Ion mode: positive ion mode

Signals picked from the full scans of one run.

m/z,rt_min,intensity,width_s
532.492,15.28,2.5e1,10
165.994,15.29,4.6e1,19
619.599,15.29,2.6e1,4
610.630,15.29,2.6e1,3
565.555,15.29,2.5e1,8
482.476,15.29,2.5e1,11
466.379,15.29,2.4e1,6
529.250,15.30,6.9e1,26
566.569,15.30,4.2e1,7
582.220,15.30,3.9e1,5
664.665,15.30,3.6e1,3
496.483,15.30,3.2e1,6
871.490,15.30,2.8e1,3
630.585,15.30,2.8e1,4
678.694,15.30,2.4e1,11
620.612,15.31,4.3e1,11
508.489,15.31,3.8e1,10
479.295,15.31,2.9e1,3
580.215,15.31,2.4e1,5
968.552,15.31,2.3e1,10
463.305,15.31,6.5e1,5
594.595,15.31,6.3e1,11
596.603,15.31,5.6e1,4
566.561,15.31,5.2e1,15
622.624,15.31,4.0e1,8
506.473,15.31,2.6e1,8
546.514,15.31,2.6e1,4
969.571,15.31,2.6e1,6
518.476,15.31,2.1e1,8
591.561,15.32,2.8e1,12
100.959,15.32,2.5e1,9
968.572,15.32,2.0e1,5
600.411,15.33,6.7e1,4
512.519,15.33,4.4e1,7
270.280,15.33,3.8e1,6
582.594,15.33,3.4e1,14
629.181,15.33,2.5e1,8
642.589,15.33,2.2e1,6
824.551,15.33,2.2e1,3
570.496,15.33,2.2e1,7
